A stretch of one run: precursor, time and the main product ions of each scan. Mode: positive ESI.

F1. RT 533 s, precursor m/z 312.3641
(124.046 5)
(228.132 12)
(251.242 9)
(255.182 7)
(293.234 10)
(312.362 100)

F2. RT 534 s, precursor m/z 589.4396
(98.984 7)
(115.080 14)
(115.110 31)
(117.089 100)
(173.156 44)
(175.136 36)
(231.191 15)
(233.174 18)
(233.201 8)
(275.967 7)
(291.209 11)
(292.214 6)
(349.273 10)
(422.844 6)
(466.336 6)
(554.323 7)
(587.544 26)
(589.432 10)

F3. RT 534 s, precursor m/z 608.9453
(115.112 59)
(117.088 22)
(173.152 32)
(228.120 41)
(231.193 56)
(272.196 27)
(283.261 22)
(289.226 19)
(301.728 22)
(359.759 25)
(385.255 24)
(401.994 26)
(402.924 19)
(445.308 28)
(550.622 70)
(563.386 24)
(600.924 20)
(608.939 100)

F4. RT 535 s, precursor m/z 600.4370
(115.074 31)
(115.112 100)
(117.087 26)
(125.082 26)
(173.153 65)
(175.132 27)
(185.129 19)
(214.155 35)
(228.120 39)
(231.192 37)
(233.171 20)
(251.183 18)
(273.194 19)
(347.267 24)
(369.271 27)
(388.266 19)
(430.289 18)
(485.340 30)

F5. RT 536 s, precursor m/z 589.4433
(101.097 35)
(115.075 54)
(115.115 61)
(117.092 100)
(165.094 20)
(173.153 56)
(175.131 66)
(175.154 18)
(228.124 26)
(231.156 15)
(231.196 20)
(233.180 39)
(252.985 26)
(291.209 16)
(349.263 15)
(394.418 16)
(587.543 43)
(587.592 16)

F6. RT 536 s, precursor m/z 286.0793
(82.943 11)
(85.087 15)
(185.994 8)
(187.876 9)
(198.983 11)
(204.113 13)
(215.888 20)
(228.116 100)
(228.170 6)
(229.121 5)
(229.167 7)
(245.151 7)
(284.293 10)
(286.078 7)

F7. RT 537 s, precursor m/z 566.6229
(185.156 3)
(228.115 3)
(233.169 4)
(281.304 6)
(282.279 12)
(298.343 8)
(299.299 4)
(310.313 5)
(311.338 4)
(312.317 3)
(327.334 7)
(346.019 3)
(417.130 4)
(423.302 3)
(495.895 3)
(564.608 32)
(564.632 29)
(566.620 100)

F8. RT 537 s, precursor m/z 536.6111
(164.945 7)
(205.012 7)
(228.127 9)
(271.306 7)
(281.295 25)
(282.276 81)
(283.276 24)
(284.333 14)
(298.352 9)
(299.300 11)
(309.103 8)
(309.315 8)
(365.161 10)
(422.231 9)
(477.297 7)
(479.188 7)
(518.305 7)
(536.609 100)

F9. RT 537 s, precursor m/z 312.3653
(226.132 13)
(255.124 21)
(293.139 12)
(309.080 7)
(312.365 100)

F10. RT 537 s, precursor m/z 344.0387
(106.084 35)
(221.021 24)
(228.121 100)
(229.118 41)
(290.081 34)
(303.837 18)

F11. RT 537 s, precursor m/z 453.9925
(101.077 9)
(165.938 8)
(198.855 8)
(216.097 19)
(228.116 100)
(229.124 18)
(286.083 18)
(298.349 13)
(299.345 21)
(351.232 12)
(416.722 18)
(437.278 10)
(451.057 9)
(451.236 12)

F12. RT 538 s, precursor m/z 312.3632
(228.114 9)
(281.250 9)
(310.186 4)
(312.361 100)

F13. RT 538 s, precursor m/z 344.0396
(191.123 21)
(228.123 100)
(228.161 14)
(229.125 18)
(240.237 4)
(252.029 13)
(272.202 9)
(283.027 13)
(317.081 22)
(317.128 10)

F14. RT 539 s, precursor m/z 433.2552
(183.018 3)
(228.120 100)
(230.118 9)
(269.153 14)
(272.106 10)
(317.182 8)
(323.102 13)
(344.155 15)
(352.158 11)

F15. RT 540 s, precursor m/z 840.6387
(175.139 21)
(227.196 100)
(227.233 19)
(228.122 21)
(228.199 19)
(339.294 14)
(346.721 12)
(393.120 12)
(403.241 12)
(545.451 14)
(566.630 12)
(733.457 12)
(809.031 18)
(837.615 23)
(837.701 14)
(838.532 18)
(838.618 16)
(840.637 35)

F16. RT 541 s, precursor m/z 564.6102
(227.044 30)
(228.075 22)
(228.127 75)
(261.045 29)
(282.274 75)
(286.076 28)
(298.361 35)
(299.305 73)
(299.350 25)
(309.316 27)
(310.311 84)
(311.310 30)
(312.347 24)
(320.825 43)
(327.331 27)
(422.958 28)
(512.678 30)
(562.588 100)

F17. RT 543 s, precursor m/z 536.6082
(80.948 15)
(206.959 11)
(229.120 12)
(274.800 8)
(281.295 23)
(282.279 100)
(283.286 15)
(298.347 8)
(299.307 14)
(300.306 8)
(326.304 9)
(365.162 8)
(445.270 7)
(471.789 16)
(477.286 10)
(480.365 8)
(499.262 8)
(536.609 86)

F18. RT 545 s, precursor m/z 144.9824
(103.953 11)
(121.967 32)
(122.971 4)
(131.961 72)
(132.957 3)
(144.981 100)

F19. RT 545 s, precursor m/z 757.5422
(184.076 58)
(223.079 51)
(228.099 77)
(229.118 54)
(250.973 65)
(351.148 57)
(487.313 67)
(546.357 74)
(547.213 64)
(606.370 100)
(606.868 44)
(663.105 53)
(684.970 53)
(690.481 50)
(705.846 53)
(754.499 45)
(755.716 57)
(755.980 48)

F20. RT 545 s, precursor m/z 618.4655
(115.074 11)
(115.110 44)
(117.092 100)
(152.976 13)
(160.142 11)
(173.153 13)
(175.132 60)
(199.168 10)
(231.189 10)
(233.173 46)
(234.179 20)
(291.215 17)
(309.218 10)
(347.284 12)
(407.303 10)
(552.498 10)
(560.504 13)
(616.438 10)

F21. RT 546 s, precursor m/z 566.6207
(132.987 6)
(206.136 5)
(228.125 16)
(282.277 14)
(286.271 6)
(296.294 5)
(296.327 11)
(298.346 14)
(299.303 12)
(309.322 11)
(310.307 16)
(312.316 6)
(313.334 6)
(327.331 8)
(508.293 6)
(563.583 7)
(564.614 50)
(566.623 100)

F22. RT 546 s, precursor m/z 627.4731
(81.031 30)
(115.112 53)
(117.091 23)
(117.107 16)
(173.151 100)
(175.131 21)
(228.117 22)
(231.194 27)
(251.207 17)
(272.203 22)
(289.236 19)
(290.245 16)
(307.247 17)
(350.254 17)
(427.325 14)
(429.281 15)
(487.312 16)
(503.356 15)

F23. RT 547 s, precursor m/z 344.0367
(228.118 100)
(229.110 13)
(273.170 20)
(324.287 13)

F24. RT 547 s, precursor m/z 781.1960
(228.120 15)
(266.992 10)
(278.147 9)
(281.054 13)
(282.058 9)
(299.062 16)
(300.068 8)
(301.053 11)
(341.027 15)
(343.012 12)
(355.065 16)
(359.023 9)
(371.098 9)
(372.098 14)
(390.107 9)
(447.113 11)
(744.185 9)
(781.186 100)

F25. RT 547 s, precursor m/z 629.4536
(115.114 63)
(116.102 17)
(151.147 15)
(157.102 15)
(173.155 100)
(185.129 14)
(214.155 23)
(228.118 20)
(231.195 54)
(233.172 19)
(289.236 21)
(291.216 16)
(330.009 14)
(443.289 16)
(553.420 17)
(601.440 16)
(619.439 15)
(627.491 14)

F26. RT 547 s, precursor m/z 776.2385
(207.028 28)
(223.059 46)
(224.063 30)
(228.116 29)
(281.051 100)
(282.049 21)
(297.084 39)
(299.067 37)
(341.011 52)
(355.067 95)
(356.068 49)
(358.120 25)
(371.104 72)
(373.098 25)
(429.091 29)
(445.123 85)
(677.511 22)
(773.544 22)

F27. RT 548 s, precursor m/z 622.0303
(115.112 12)
(117.091 17)
(173.119 7)
(173.156 8)
(222.961 6)
(223.981 10)
(228.120 10)
(231.197 11)
(246.911 6)
(248.974 6)
(331.957 7)
(393.956 7)
(407.298 7)
(477.978 8)
(566.616 8)
(618.068 6)
(618.919 8)
(622.031 100)

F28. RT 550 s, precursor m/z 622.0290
(228.127 25)
(248.913 9)
(256.827 9)
(269.937 17)
(289.941 9)
(292.027 11)
(312.309 8)
(329.960 11)
(355.243 12)
(395.962 10)
(415.892 9)
(455.982 16)
(547.282 9)
(558.006 8)
(563.496 10)
(619.430 11)
(620.430 11)
(622.024 100)

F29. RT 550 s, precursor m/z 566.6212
(80.950 4)
(221.048 2)
(228.120 18)
(229.133 2)
(282.276 8)
(296.326 3)
(299.347 5)
(309.333 3)
(310.309 11)
(311.314 3)
(314.345 2)
(327.335 6)
(364.010 2)
(504.487 4)
(563.594 7)
(564.607 29)
(564.642 24)
(566.621 100)

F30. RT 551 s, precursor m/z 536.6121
(228.116 12)
(229.100 5)
(239.235 5)
(253.035 5)
(281.299 7)
(282.279 31)
(283.297 10)
(297.158 5)
(299.018 6)
(299.306 8)
(308.799 6)
(357.778 7)
(363.808 5)
(364.789 5)
(368.065 6)
(443.962 5)
(478.293 6)
(536.612 100)

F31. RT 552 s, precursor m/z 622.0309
(225.994 12)
(227.198 22)
(227.926 16)
(228.120 11)
(250.086 12)
(250.911 11)
(255.111 12)
(267.932 12)
(267.954 12)
(336.960 12)
(337.294 12)
(347.303 16)
(393.968 18)
(415.975 19)
(584.074 15)
(619.430 13)
(620.419 15)
(622.027 100)

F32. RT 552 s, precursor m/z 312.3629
(151.151 10)
(228.121 14)
(230.040 7)
(255.233 13)
(277.088 9)
(310.265 17)
(310.311 9)
(312.360 100)

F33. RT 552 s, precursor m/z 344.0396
(202.121 15)
(224.835 10)
(228.117 100)
(229.120 21)
(240.232 9)
(278.192 9)
(284.153 14)

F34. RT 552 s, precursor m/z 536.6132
(82.948 9)
(228.121 24)
(244.799 8)
(251.806 7)
(274.795 9)
(282.278 16)
(283.282 9)
(286.330 7)
(298.339 8)
(299.303 10)
(309.204 8)
(318.785 9)
(363.784 8)
(422.185 6)
(437.036 6)
(471.795 11)
(477.280 8)
(536.611 100)

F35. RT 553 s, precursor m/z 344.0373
(80.951 10)
(228.117 100)
(229.117 13)
(254.288 8)
(284.237 11)
(286.870 3)
(302.025 12)

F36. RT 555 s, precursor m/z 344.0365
(192.987 18)
(228.093 7)
(228.123 100)
(229.126 13)
(229.155 8)
(230.118 10)
(260.020 9)
(284.083 5)
(304.987 7)
(315.073 14)
(324.328 11)
(342.263 9)

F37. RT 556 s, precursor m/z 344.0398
(91.030 15)
(168.008 19)
(227.119 22)
(228.089 11)
(228.124 100)
(229.122 24)
(233.220 12)
(258.061 11)
(273.169 8)
(282.100 13)
(303.069 4)
(342.049 13)

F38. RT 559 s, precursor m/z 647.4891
(82.940 33)
(115.115 28)
(117.092 100)
(118.094 42)
(119.056 24)
(142.076 26)
(157.121 24)
(173.111 39)
(173.156 51)
(174.142 34)
(175.129 42)
(228.119 68)
(228.155 29)
(234.017 23)
(234.177 36)
(292.217 24)
(296.256 22)
(545.490 24)

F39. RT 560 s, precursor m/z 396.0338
(80.950 37)
(228.116 100)
(229.124 63)
(258.085 18)
(294.206 42)

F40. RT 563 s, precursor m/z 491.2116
(100.987 20)
(123.050 19)
(189.013 14)
(206.137 19)
(228.120 88)
(229.126 17)
(266.276 19)
(268.298 16)
(270.314 54)
(286.076 100)
(288.076 58)
(288.196 15)
(289.160 18)
(298.339 31)
(335.159 21)
(431.310 21)
(452.979 17)
(489.420 17)

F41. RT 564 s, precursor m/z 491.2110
(205.012 13)
(228.120 100)
(231.105 7)
(242.282 15)
(270.315 53)
(286.045 14)
(286.076 65)
(296.311 7)
(298.347 15)
(371.202 10)
(377.173 12)
(398.233 20)
(446.979 10)
(463.780 21)
(489.237 17)
(489.346 11)
(489.488 9)

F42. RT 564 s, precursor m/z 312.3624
(200.111 16)
(228.120 51)
(230.842 9)
(253.114 12)
(254.834 14)
(255.122 18)
(289.981 14)
(312.360 100)

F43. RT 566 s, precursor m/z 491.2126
(220.035 18)
(226.105 16)
(228.117 73)
(242.286 22)
(243.276 7)
(270.310 64)
(271.307 7)
(286.075 100)
(287.154 10)
(288.067 13)
(289.067 14)
(293.201 10)
(298.352 11)
(310.355 15)
(327.100 10)
(430.116 14)
(487.878 13)
(489.515 15)

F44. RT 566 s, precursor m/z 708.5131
(198.863 17)
(243.211 17)
(281.048 19)
(309.306 16)
(327.078 20)
(439.207 40)
(440.199 32)
(446.102 20)
(495.265 51)
(496.254 15)
(496.290 27)
(535.342 19)
(551.321 100)
(552.256 17)
(607.394 62)
(608.404 60)
(663.458 28)
(664.457 32)

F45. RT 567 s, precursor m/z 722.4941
(327.082 28)
(383.138 46)
(384.142 13)
(439.201 75)
(440.203 24)
(495.260 88)
(496.266 32)
(551.327 39)
(552.322 11)
(607.388 40)
(608.392 24)
(609.405 7)
(615.379 6)
(663.449 100)
(664.452 50)
(665.463 8)
(685.433 59)
(686.438 7)

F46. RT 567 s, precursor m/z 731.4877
(131.103 38)
(157.121 42)
(176.135 37)
(219.078 37)
(272.009 40)
(327.073 42)
(439.188 51)
(488.331 40)
(548.319 39)
(551.326 45)
(634.531 37)
(685.442 39)
(686.440 64)
(687.442 100)
(688.446 69)
(698.487 61)
(698.974 73)
(728.459 45)

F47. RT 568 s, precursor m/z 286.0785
(82.945 11)
(109.102 10)
(160.996 8)
(228.120 100)
(229.118 12)
(267.106 7)
(284.296 10)
(284.331 5)
(286.080 9)

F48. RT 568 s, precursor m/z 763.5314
(101.071 100)
(101.091 21)
(102.069 52)
(174.021 22)
(175.128 20)
(217.177 17)
(324.115 16)
(329.082 29)
(390.090 16)
(400.311 16)
(423.335 20)
(429.276 19)
(447.281 19)
(551.331 15)
(556.959 20)
(602.450 16)
(624.891 17)
(698.475 18)

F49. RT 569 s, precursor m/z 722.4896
(107.966 36)
(117.090 27)
(228.130 45)
(360.376 27)
(383.139 82)
(439.194 51)
(495.262 89)
(496.268 61)
(551.331 77)
(552.324 48)
(607.388 81)
(608.383 55)
(663.453 100)
(664.458 72)
(665.461 31)
(685.449 76)
(690.999 32)
(720.473 34)

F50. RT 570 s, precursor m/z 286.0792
(80.946 7)
(228.118 100)
(228.152 12)
(229.126 13)
(230.119 6)
(242.168 5)
(243.898 6)
(268.093 6)
(284.330 8)

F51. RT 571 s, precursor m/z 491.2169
(98.983 28)
(169.190 22)
(228.121 99)
(242.283 28)
(270.309 32)
(273.148 13)
(285.137 13)
(286.080 100)
(287.079 26)
(288.073 72)
(296.331 26)
(297.020 9)
(360.149 18)
(465.799 15)
(471.399 7)
(488.355 15)
(489.365 27)
(491.212 24)

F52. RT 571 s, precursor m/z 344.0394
(226.105 6)
(228.121 100)
(229.129 21)
(298.028 11)

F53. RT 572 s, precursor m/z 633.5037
(183.173 7)
(189.146 8)
(195.139 13)
(226.149 8)
(228.119 15)
(236.240 7)
(283.281 7)
(321.241 8)
(328.837 8)
(411.306 9)
(411.478 9)
(468.354 7)
(601.505 8)
(629.562 5)
(630.538 6)
(631.511 12)
(631.632 7)
(633.508 100)

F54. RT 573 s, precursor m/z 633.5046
(100.110 7)
(169.055 10)
(228.125 13)
(290.215 7)
(305.335 7)
(346.032 9)
(377.226 7)
(383.333 13)
(411.343 16)
(413.363 7)
(426.172 8)
(433.252 8)
(433.324 12)
(462.378 15)
(490.393 8)
(576.492 7)
(601.515 7)
(633.505 100)

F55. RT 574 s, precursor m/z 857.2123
(101.060 96)
(102.056 37)
(223.061 29)
(233.177 39)
(301.066 24)
(313.198 23)
(349.255 25)
(373.099 23)
(431.269 26)
(439.299 31)
(693.464 33)
(737.486 29)
(783.327 33)
(798.557 38)
(838.625 24)
(853.674 27)
(855.200 100)
(857.201 88)

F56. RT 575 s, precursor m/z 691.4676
(80.947 27)
(98.952 9)
(228.111 7)
(231.195 10)
(234.100 12)
(347.175 10)
(363.042 7)
(422.261 8)
(447.286 9)
(467.411 8)
(489.356 7)
(633.505 69)
(634.513 36)
(635.490 8)
(636.515 12)
(675.596 12)
(688.500 7)
(691.466 100)

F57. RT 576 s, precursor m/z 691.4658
(80.937 13)
(80.948 28)
(191.128 10)
(237.112 11)
(362.015 11)
(367.261 15)
(385.079 14)
(405.305 19)
(452.995 13)
(492.908 13)
(559.356 10)
(605.564 15)
(633.503 100)
(634.500 39)
(634.549 17)
(635.506 12)
(675.620 10)
(691.461 90)

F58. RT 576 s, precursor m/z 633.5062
(161.120 4)
(183.206 6)
(193.191 3)
(211.202 2)
(228.121 14)
(252.197 6)
(411.270 3)
(411.362 3)
(439.377 2)
(446.320 3)
(468.404 4)
(489.390 4)
(586.567 4)
(595.080 2)
(630.585 4)
(631.437 4)
(631.545 3)
(633.503 100)

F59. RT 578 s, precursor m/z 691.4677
(80.947 14)
(246.131 6)
(259.891 7)
(266.085 6)
(282.269 8)
(338.381 7)
(380.983 7)
(440.350 10)
(539.042 8)
(551.330 6)
(633.503 63)
(634.505 43)
(636.502 6)
(658.527 7)
(675.595 12)
(689.394 8)
(689.481 9)
(691.469 100)

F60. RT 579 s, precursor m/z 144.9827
(88.076 8)
(103.956 49)
(121.967 61)
(122.970 8)
(131.962 99)
(132.107 4)
(132.965 8)
(133.957 4)
(144.980 100)

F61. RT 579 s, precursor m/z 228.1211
(201.969 6)
(228.119 100)

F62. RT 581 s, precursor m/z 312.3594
(217.045 66)
(228.125 100)
(269.190 81)
(284.068 67)
(295.086 55)
(310.298 50)

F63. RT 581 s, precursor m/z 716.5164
(115.113 53)
(117.091 47)
(173.155 100)
(175.129 22)
(228.128 34)
(231.194 39)
(233.173 30)
(243.175 21)
(263.241 22)
(272.075 19)
(311.197 22)
(369.263 45)
(389.246 21)
(566.623 19)
(656.496 26)
(659.452 24)
(670.518 24)
(713.558 42)

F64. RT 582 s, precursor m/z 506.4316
(82.991 63)
(85.100 43)
(165.214 32)
(183.212 100)
(198.856 25)
(252.226 22)
(254.245 41)
(256.304 37)
(265.190 23)
(268.302 37)
(300.901 27)
(341.052 21)
(379.967 23)
(449.357 19)
(451.160 23)
(468.178 21)
(469.296 24)
(504.376 24)

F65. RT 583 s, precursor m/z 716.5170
(81.032 39)
(115.112 71)
(116.123 27)
(159.132 22)
(173.154 100)
(234.183 23)
(243.179 34)
(272.199 44)
(360.265 56)
(429.281 37)
(493.335 21)
(503.354 26)
(504.074 21)
(535.343 23)
(545.368 21)
(547.317 24)
(636.000 21)
(659.479 33)

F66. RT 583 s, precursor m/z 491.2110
(189.954 19)
(225.150 27)
(228.120 100)
(268.299 15)
(270.314 40)
(286.080 62)
(287.090 25)
(289.132 14)
(296.336 33)
(298.340 32)
(348.825 15)
(416.965 23)
(441.068 22)
(449.379 21)
(451.823 21)
(487.662 21)
(489.417 29)
(489.518 12)

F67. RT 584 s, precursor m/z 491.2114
(228.121 100)
(229.127 27)
(242.279 14)
(244.796 15)
(260.054 13)
(262.912 10)
(268.980 10)
(270.320 45)
(286.074 32)
(288.071 11)
(298.340 38)
(362.987 11)
(363.160 16)
(378.190 15)
(433.000 17)
(433.183 14)
(488.361 12)
(489.326 13)

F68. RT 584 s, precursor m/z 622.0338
(281.844 13)
(311.942 12)
(327.142 11)
(331.948 16)
(393.960 12)
(415.284 15)
(415.959 20)
(457.917 16)
(504.960 16)
(511.058 15)
(560.542 14)
(562.600 11)
(564.619 11)
(566.627 14)
(586.083 12)
(603.512 11)
(605.349 14)
(622.033 100)

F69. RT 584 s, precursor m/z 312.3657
(228.120 26)
(256.112 8)
(310.175 9)
(312.364 100)

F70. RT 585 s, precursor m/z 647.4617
(228.126 16)
(235.018 10)
(272.867 9)
(291.113 19)
(328.078 7)
(381.067 11)
(385.236 8)
(395.129 7)
(437.917 8)
(441.295 25)
(442.287 10)
(444.972 8)
(495.318 15)
(540.968 8)
(581.565 12)
(587.557 11)
(588.543 8)
(647.463 100)

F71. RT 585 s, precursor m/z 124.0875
(83.063 1)
(124.087 100)

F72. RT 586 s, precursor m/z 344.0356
(183.157 9)
(190.902 12)
(215.863 7)
(224.201 11)
(228.120 100)
(228.240 6)
(229.122 41)
(255.065 9)
(302.018 8)
(303.025 15)
(320.036 7)
(327.242 7)

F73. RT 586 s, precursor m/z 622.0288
(228.122 11)
(246.926 14)
(266.772 13)
(269.934 10)
(289.947 9)
(307.202 12)
(310.954 11)
(371.355 9)
(415.885 11)
(416.953 13)
(473.224 10)
(477.189 10)
(563.175 11)
(564.024 9)
(566.622 14)
(619.237 11)
(619.440 20)
(622.036 100)

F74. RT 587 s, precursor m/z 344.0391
(82.945 13)
(189.978 7)
(226.095 10)
(228.121 100)
(229.118 26)
(249.043 8)
(285.115 9)
(299.873 8)

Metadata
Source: Homo sapiens
Mass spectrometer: maXis
Preparation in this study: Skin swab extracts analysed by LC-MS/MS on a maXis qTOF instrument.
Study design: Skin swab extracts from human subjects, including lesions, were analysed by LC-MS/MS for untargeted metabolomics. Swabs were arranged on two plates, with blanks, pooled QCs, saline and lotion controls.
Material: skin swab extract
Study: skin swabs
MassIVE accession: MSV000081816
